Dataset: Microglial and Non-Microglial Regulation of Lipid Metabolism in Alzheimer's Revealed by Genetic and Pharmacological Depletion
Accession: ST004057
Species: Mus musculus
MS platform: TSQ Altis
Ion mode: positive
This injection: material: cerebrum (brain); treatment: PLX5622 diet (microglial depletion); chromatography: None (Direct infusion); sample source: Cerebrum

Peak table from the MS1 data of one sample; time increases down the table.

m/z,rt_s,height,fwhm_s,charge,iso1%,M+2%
617.4,409,2.6e5,213,-,-,-
919.1,409,2.6e5,14,-,-,-
940.3,409,2.5e5,19,-,-,-
974.4,409,2.5e5,14,-,-,-
977.2,409,2.4e5,17,-,-,-
897.2,409,2.4e5,4,-,-,-
744.1,409,2.3e5,5,-,-,-
613.7,409,1.9e5,9,-,-,-
608.0,409,1.4e5,142,-,-,-
626.2,409,1.3e5,13,-,-,-
992.7,410,2.7e5,18,-,-,-
955.5,410,2.7e5,161,-,-,-
931.4,410,2.6e5,14,-,-,-
903.1,410,2.6e5,10,-,-,-
639.5,410,2.5e5,35,-,-,-
889.1,410,2.4e5,14,-,-,-
991.1,410,2.3e5,14,-,-,-
621.7,410,1.9e5,9,-,-,-
655.9,410,1.5e5,14,-,-,-
664.3,410,1.4e5,5,-,-,-
606.4,410,2.6e5,150,-,-,-
729.7,410,2.4e5,7,-,-,-
948.2,410,2.4e5,7,1,92,-
969.3,410,2.3e5,10,-,-,-
958.8,410,2.3e5,10,-,-,-
971.0,410,2.2e5,7,1,90,-
618.8,410,2.1e5,147,-,-,-
636.0,410,1.8e5,13,-,-,-
689.8,410,1.7e5,6,-,-,-
910.4,411,2.6e5,174,-,-,-
986.9,411,2.4e5,5,-,-,-
919.9,411,1.8e5,6,-,-,-
650.6,411,1.7e5,5,-,-,-
665.6,411,1.7e5,16,-,-,-
913.0,412,2.7e5,9,-,-,-
643.5,412,2.6e5,6,-,-,-
937.5,412,2.5e5,18,-,-,-
942.2,413,2.6e5,17,-,-,-
963.3,413,2.3e5,12,-,-,-
610.6,413,1.5e5,7,-,-,-
